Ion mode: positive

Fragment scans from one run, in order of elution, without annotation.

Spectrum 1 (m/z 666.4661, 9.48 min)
Tall [over 25%]: 153.057,157.125,186.125,205.019,227.237,247.051,265.139,267.089,372.255,374.982,442.823,447.310,483.248,551.330,561.668,584.394,598.590,607.383,615.221,648.117,648.417,663.457,663.958,664.458.

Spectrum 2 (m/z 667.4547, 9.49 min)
Tall [over 25%]: 665.451,667.453. Medium [5 to 25%]: 172.005,172.130,185.119,187.074,191.072,207.122,227.808,243.158,273.185,332.008,361.146,409.773,414.987,443.304,498.176,511.272,515.265,542.315,563.380,635.461,647.508,664.463,664.971,665.389,665.538,665.584.

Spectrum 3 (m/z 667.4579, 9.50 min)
Tall [over 25%]: 667.454. Medium [5 to 25%]: 81.030,117.089,215.143,380.263,439.202,664.470,665.356,665.467. Short [up to 5%]: 137.063,186.123,227.807,287.172,540.323,638.760.

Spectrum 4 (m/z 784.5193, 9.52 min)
Tall [over 25%]: 239.085,303.189,453.740,686.396,772.479,780.587,781.519,782.045,782.537,784.529. Medium [5 to 25%]: 115.107,192.908,221.116,272.188,273.073,279.158,341.084,481.270,549.318,612.463,642.825,652.379,699.364,721.473,728.597,781.035,782.256,782.292.

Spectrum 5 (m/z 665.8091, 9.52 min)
Tall [over 25%]: 93.038,175.016,175.134,191.035,215.152,217.112,229.151,230.109,273.193,312.179,321.120,466.300,619.426,638.453,651.289,662.543,662.785,662.921,663.241,663.377,663.446,663.970.

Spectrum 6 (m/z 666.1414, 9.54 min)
Tall [over 25%]: 81.030,97.098,117.090,186.125,235.021,235.198,248.164,265.104,267.168,284.261,327.088,337.287,351.211,355.217,364.249,384.256,496.274,605.412,663.120,663.285,663.372,663.454,664.358,664.458,664.572.

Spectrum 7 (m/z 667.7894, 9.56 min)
Tall [over 25%]: 667.785. Medium [5 to 25%]: 99.081,117.091,186.119,191.076,197.117,302.224,664.469,665.433,665.463. Short [up to 5%]: 83.086,118.092,157.131,214.138,215.156,267.168,305.875,313.197,323.099,553.432,584.917,605.173,649.103,665.583,665.768.

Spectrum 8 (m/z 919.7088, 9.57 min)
Tall [over 25%]: 919.702. Medium [5 to 25%]: 209.083,215.122,251.087,263.124,283.265,645.384,722.461,723.387,789.977,798.990,806.001,837.547,837.593,838.539,839.575,852.578,914.665,915.117,915.391,915.576,915.668,916.583,917.082,917.575,917.631,917.699,917.986.

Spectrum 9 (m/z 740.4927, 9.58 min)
Tall [over 25%]: 117.090,737.497,738.507,738.988,740.498. Medium [5 to 25%]: 137.106,155.070,196.868,333.183,379.273,397.188,459.223,527.208,569.375,612.908,625.761,719.460,723.855,724.268,725.335,736.188,737.777,737.998,738.262,738.580,738.609,738.755,738.847.

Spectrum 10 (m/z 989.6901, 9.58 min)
Tall [over 25%]: 989.693. Medium [5 to 25%]: 223.136,231.124,261.232,329.106,381.150,657.416,676.940,831.526,874.256,878.016,880.554,883.564,891.361,902.617,904.522,906.582,908.606,913.085,932.229,963.136,966.227,985.575,985.973,986.135,986.643,987.085,987.207.

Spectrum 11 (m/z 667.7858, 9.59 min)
Tall [over 25%]: 667.789. Medium [5 to 25%]: 87.042,539.582,665.463. Short [up to 5%]: 81.030,131.111,157.099,215.137,248.161,286.210,302.206,305.870,311.289,371.231,459.301,566.321,612.904,634.189,635.757,662.382,663.489,664.432,665.326,665.408,665.949,666.130.

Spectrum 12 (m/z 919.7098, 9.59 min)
Tall [over 25%]: 919.707. Medium [5 to 25%]: 838.547,839.057,917.621,917.692,918.046,918.099. Short [up to 5%]: 89.055,133.086,158.129,171.079,185.131,345.170,444.126,640.473,674.351,679.041,716.932,724.988,837.067,839.554,840.586,843.135,900.860,915.618,915.928,916.578,916.750.

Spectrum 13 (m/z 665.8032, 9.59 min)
Tall [over 25%]: 137.107,144.077,157.042,175.138,186.128,215.108,233.185,244.167,248.162,250.248,267.175,293.207,307.148,335.221,386.212,438.292,443.174,467.828,521.271,574.394,605.411,662.973,663.093,663.148,663.430,663.471,663.531,663.955.

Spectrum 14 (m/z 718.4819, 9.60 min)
Tall [over 25%]: 715.475,715.978,716.493,718.483. Medium [5 to 25%]: 82.030,173.077,177.120,179.070,247.831,292.296,307.700,307.950,311.145,322.215,368.244,369.260,401.779,438.794,496.264,520.844,531.356,532.703,667.460,715.383,715.827,716.122,716.792,716.826.

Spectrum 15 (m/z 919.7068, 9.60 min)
Tall [over 25%]: 919.707. Medium [5 to 25%]: 273.157,915.608,915.675,916.122,917.599,917.689. Short [up to 5%]: 155.084,248.181,311.289,431.277,503.318,569.401,709.961,736.983,749.369,786.597,801.528,808.006,832.043,834.578,838.569,839.051,841.420,865.550,904.121,915.718,916.676.

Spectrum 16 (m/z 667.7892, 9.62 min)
Tall [over 25%]: 667.790. Medium [5 to 25%]: 121.100,215.146,233.171,664.966,665.466. Short [up to 5%]: 79.054,109.104,119.064,173.118,179.075,187.059,201.126,237.008,243.162,267.174,302.210,329.167,467.303,504.316,572.397,620.049,620.127,649.441,665.413,665.571.

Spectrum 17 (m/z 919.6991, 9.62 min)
Tall [over 25%]: 919.708. Medium [5 to 25%]: 263.150,672.161,773.505,800.424,838.558,903.250,915.629,916.038,916.105,916.620,916.683,917.142,917.481,917.616,917.693. Short [up to 5%]: 215.172,265.112,496.343,506.290,610.423,747.500,772.017,789.985,836.046,837.058,838.061,918.115.

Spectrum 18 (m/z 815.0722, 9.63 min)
Tall [over 25%]: 812.556,813.550,815.076. Medium [5 to 25%]: 130.087,172.052,189.107,218.919,233.173,239.135,332.210,333.216,404.277,525.805,620.090,739.491,751.004,755.170,758.143,759.477,760.191,762.485,804.177,811.311,811.814,811.866,812.057,813.087,813.347.

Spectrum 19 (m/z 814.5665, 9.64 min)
Tall [over 25%]: 814.570. Medium [5 to 25%]: 177.041,311.290,727.497,728.494,728.990,729.495,760.151,761.506,810.538,810.841,811.055,811.294,811.549,811.591,811.619,811.811,812.049,812.091,812.526,812.630,813.034. Short [up to 5%]: 496.830,726.974,762.507,764.469,811.371,812.805.

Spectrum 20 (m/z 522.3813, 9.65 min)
Tall [over 25%]: 522.382. Medium [5 to 25%]: 115.965,127.141,132.007,137.106,143.956,174.135,190.917,208.907,209.078,217.042,226.801,265.140,285.885,307.151,310.214,312.218,325.994,349.144,379.201,386.022,399.198,434.918,463.345,482.205,519.213,519.286,519.334.

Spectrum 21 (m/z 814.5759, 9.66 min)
Tall [over 25%]: 814.569. Medium [5 to 25%]: 728.497,810.564,811.054,811.560,811.812,812.065,812.597,813.032. Short [up to 5%]: 99.088,135.970,173.078,199.151,233.174,281.143,369.114,416.295,483.138,511.352,641.429,727.037,728.955,729.479,745.830,765.527,783.058,811.301,812.522.

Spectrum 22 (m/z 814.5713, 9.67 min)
Tall [over 25%]: 814.572. Medium [5 to 25%]: 811.052,811.308,811.562,812.071,812.595. Short [up to 5%]: 101.094,117.085,286.282,302.205,330.237,447.303,449.201,461.302,494.245,526.763,545.068,728.492,729.486,760.159,780.054,782.535,807.400,810.327,810.540,811.835,812.530,812.870.

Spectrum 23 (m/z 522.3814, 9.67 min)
Tall [over 25%]: 522.384. Medium [5 to 25%]: 190.910,216.153,234.896,239.087,266.253,283.184,291.099,299.345,303.917,307.151,355.066,360.805,363.210,409.185,413.058,445.358,448.422,461.244,469.319,481.278,501.234,519.325,520.250,520.360. Short [up to 5%]: 125.095,217.099,305.209.

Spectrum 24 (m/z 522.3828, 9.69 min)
Tall [over 25%]: 522.380. Medium [5 to 25%]: 393.215,398.760,520.332. Short [up to 5%]: 74.937,85.063,99.066,111.112,115.077,120.057,123.115,167.108,173.081,186.976,213.109,264.953,270.316,293.160,295.134,305.233,367.163,428.790,455.223,479.978,496.976,519.346,519.449,519.814.

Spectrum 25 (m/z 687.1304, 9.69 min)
Tall [over 25%]: 683.491,684.472,684.971,685.427,685.451,687.135. Medium [5 to 25%]: 121.062,173.106,186.125,247.835,272.182,302.211,309.132,316.976,380.244,399.337,403.254,448.947,465.344,523.362,645.218,683.973,684.416,684.547,684.724,685.285,685.367,685.568.

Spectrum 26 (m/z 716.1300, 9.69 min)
Tall [over 25%]: 80.945,81.032,102.097,135.048,164.090,195.079,258.162,283.260,302.212,306.965,310.244,311.291,399.208,447.303,583.894,686.801,710.194,712.455,712.850,713.010,713.435,714.004,714.176,714.402,714.467,714.538,714.602,716.132.

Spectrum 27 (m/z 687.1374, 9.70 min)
Tall [over 25%]: 683.482,683.985,684.471,687.131. Medium [5 to 25%]: 233.174,283.263,613.434,683.545,684.972,685.371,685.471. Short [up to 5%]: 87.044,217.135,246.882,270.227,286.183,351.221,355.134,403.257,609.910,643.064,650.170,685.592,685.628.

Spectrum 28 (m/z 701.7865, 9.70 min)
Tall [over 25%]: 701.792. Medium [5 to 25%]: 137.054,151.086,151.151,174.074,175.131,241.097,243.140,248.168,283.262,302.679,310.266,367.203,392.100,392.995,419.191,429.160,434.373,460.923,677.119,681.465,681.517,699.018,699.806,699.950,700.153.

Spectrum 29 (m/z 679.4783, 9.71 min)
Tall [over 25%]: 676.782,677.127,677.459,677.801. Medium [5 to 25%]: 109.024,117.092,181.120,253.107,267.182,283.264,343.204,351.223,379.331,445.291,525.349,582.381,596.328,600.452,603.413,611.407,622.924,632.916,641.460,675.525,676.436,676.503,677.055,679.477.

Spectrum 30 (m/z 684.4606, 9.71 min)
Tall [over 25%]: 283.263,331.234,403.238,431.108,518.307,652.451,681.315,681.483,682.475,684.467. Medium [5 to 25%]: 187.142,252.138,352.331,355.168,358.893,517.362,586.677,634.315,664.433,682.092,682.200,682.826.

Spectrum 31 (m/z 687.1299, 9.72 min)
Tall [over 25%]: 684.467,687.133. Medium [5 to 25%]: 175.133,683.480,683.987,684.960,685.460,685.555. Short [up to 5%]: 99.076,283.265,305.872,311.288,380.270,446.223,521.743,583.401,640.274,683.369,684.211,684.796,685.356,685.597.

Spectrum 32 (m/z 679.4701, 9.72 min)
Tall [over 25%]: 676.783,677.119,677.458. Medium [5 to 25%]: 95.087,135.103,151.109,233.178,243.152,247.816,283.263,285.289,298.270,301.203,303.893,363.921,370.231,438.792,447.270,467.300,505.337,510.257,582.386,612.955,671.546,675.975,676.976,677.771,677.847.

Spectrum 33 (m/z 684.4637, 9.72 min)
Tall [over 25%]: 682.099,682.499,684.466. Medium [5 to 25%]: 108.081,126.052,175.132,228.144,266.838,277.075,283.275,295.159,305.882,356.700,421.170,440.235,458.322,478.213,545.892,670.977,681.126,681.459,681.781.

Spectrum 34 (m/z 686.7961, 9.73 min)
Tall [over 25%]: 684.468,686.798. Medium [5 to 25%]: 682.978,683.473,683.983,684.969. Short [up to 5%]: 81.030,244.158,253.137,283.254,284.264,305.862,447.285,459.288,526.360,528.440,596.979,641.377,684.133,685.121.

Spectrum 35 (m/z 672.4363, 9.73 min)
Tall [over 25%]: 87.045,117.090,123.040,204.149,217.122,263.224,283.263,315.201,341.189,363.914,389.263,393.356,406.924,438.289,467.824,513.211,552.060,646.462,661.441,668.473,668.545,668.965,670.106,670.188,670.421,670.460,670.770.

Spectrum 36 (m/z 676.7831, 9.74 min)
Tall [over 25%]: 186.125,247.160,467.318,468.251,532.849,592.395,672.795,673.453,673.705,673.978,674.471,676.782. Medium [5 to 25%]: 81.030,123.040,229.142,247.827,251.135,287.179,322.214,333.175,344.906,350.269,371.238,407.249,525.343,610.981,641.934,674.972.

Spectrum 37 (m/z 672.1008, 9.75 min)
Tall [over 25%]: 672.102. Medium [5 to 25%]: 97.063,100.083,117.090,175.131,193.133,209.097,220.101,233.178,244.167,247.831,289.184,337.907,371.246,403.257,626.418,647.844,653.428,668.079,668.464,668.985,669.380,669.414,669.565,669.952,670.207,670.473,670.569.

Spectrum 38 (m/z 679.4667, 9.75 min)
Tall [over 25%]: 676.791,677.117,677.457,677.790. Medium [5 to 25%]: 173.076,175.132,186.129,233.174,247.821,292.300,302.214,329.870,341.172,343.234,351.224,363.909,409.272,467.322,496.341,515.845,553.860,675.966,676.394,676.436,676.473,677.516,677.930,679.472.

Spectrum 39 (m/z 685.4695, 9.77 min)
Tall [over 25%]: 682.107,682.474,683.482,685.468. Medium [5 to 25%]: 109.099,155.141,160.120,177.116,194.006,235.127,248.164,255.138,283.121,283.264,287.198,302.200,307.027,360.246,389.246,633.813,645.034,682.572,682.630.

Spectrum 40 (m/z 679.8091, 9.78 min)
Tall [over 25%]: 248.165,676.787,677.114,677.461,677.794. Medium [5 to 25%]: 117.090,149.142,157.102,175.132,186.134,215.144,244.163,267.178,286.869,305.203,325.211,348.254,355.293,367.174,380.748,387.224,429.792,496.354,554.376,676.453,677.966,678.115,678.163.

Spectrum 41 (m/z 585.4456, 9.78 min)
Tall [over 25%]: 585.450. Medium [5 to 25%]: 97.097,310.310,529.382,583.378. Short [up to 5%]: 165.053,198.131,205.956,212.093,229.985,231.061,235.139,245.136,245.220,257.022,265.109,283.149,285.057,293.134,309.163,349.178,413.958,455.252,493.263,495.991,529.275,583.304,583.489.

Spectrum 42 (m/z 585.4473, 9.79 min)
Tall [over 25%]: 585.449. Short [up to 5%]: 123.053,131.073,147.099,151.041,173.082,177.104,227.992,238.139,270.811,279.230,302.190,329.953,351.170,373.316,416.323,454.387,486.433,529.384,530.402,558.018,562.160,582.297,582.350,582.922,583.265,583.398,583.551.

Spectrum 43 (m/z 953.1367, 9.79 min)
Tall [over 25%]: 283.262,309.282,824.525,872.089,949.560,949.967,953.133. Medium [5 to 25%]: 101.094,115.957,173.075,273.214,427.262,494.263,551.781,569.415,694.470,810.497,811.548,868.569,870.081,916.230,933.449,944.139,948.778,949.614,950.658,951.154,951.508.

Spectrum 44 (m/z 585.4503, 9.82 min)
Tall [over 25%]: 585.448. Medium [5 to 25%]: 583.300. Short [up to 5%]: 85.096,136.050,192.078,209.083,220.133,224.971,233.179,267.132,271.329,274.024,283.262,307.143,314.123,332.940,352.187,360.898,437.293,449.232,455.991,459.207,487.335,501.970,545.037,550.400,558.023,583.386.

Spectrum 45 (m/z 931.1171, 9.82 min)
Tall [over 25%]: 931.124. Medium [5 to 25%]: 161.102,186.119,273.068,283.260,364.092,377.254,539.364,699.430,706.971,707.448,761.464,778.509,783.556,816.041,846.055,852.578,885.533,921.922,927.611,927.665,928.099,928.137,928.224,928.564,928.611,929.122,929.580.

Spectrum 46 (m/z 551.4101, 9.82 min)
Tall [over 25%]: 111.042,115.965,123.052,160.978,163.111,184.044,191.024,217.044,239.129,249.112,254.105,285.277,286.286,299.360,312.296,328.837,363.186,409.927,465.111,481.321,496.954,516.129,541.401,546.039,546.315,548.062,548.517,548.865.

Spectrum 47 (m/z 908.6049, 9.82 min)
Tall [over 25%]: 905.604,906.136,906.619,908.606. Medium [5 to 25%]: 133.086,147.079,259.016,283.266,293.693,429.016,643.097,707.136,720.945,750.039,762.477,816.445,822.948,826.582,845.321,853.170,865.181,869.077,904.094,904.615,904.912,905.107,905.957,906.097.

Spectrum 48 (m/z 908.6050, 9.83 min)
Tall [over 25%]: 905.590,906.115,906.599,908.607. Medium [5 to 25%]: 199.129,251.103,255.252,283.263,283.292,309.272,542.299,563.058,585.462,639.485,728.437,780.982,822.531,824.541,825.025,825.478,841.243,862.789,871.034,903.577,904.556,904.599,904.987,905.105.

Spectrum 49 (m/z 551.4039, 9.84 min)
Tall [over 25%]: 551.405. Medium [5 to 25%]: 115.953,123.041,152.068,173.077,186.981,197.121,219.060,220.855,245.019,249.082,265.145,299.177,325.239,349.199,367.188,437.262,468.994,494.011,502.127,506.988,547.970,548.068,548.327,549.152,549.291,549.363,549.395.

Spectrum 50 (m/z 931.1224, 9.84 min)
Tall [over 25%]: 927.621,928.127,928.627,931.112. Medium [5 to 25%]: 117.959,168.106,188.057,217.021,217.111,274.137,284.270,287.150,291.214,311.301,327.155,333.189,379.736,454.298,763.457,844.582,845.110,846.060,898.070,913.968,927.686,927.751,927.969,929.134.

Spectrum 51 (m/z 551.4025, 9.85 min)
Tall [over 25%]: 551.404. Medium [5 to 25%]: 384.909,514.372,524.915,548.277. Short [up to 5%]: 83.088,106.963,169.202,173.081,189.048,265.112,298.346,303.989,311.031,323.154,338.239,359.116,375.856,392.974,409.986,445.529,461.197,486.843,493.278,527.005,534.405,540.424,548.844.
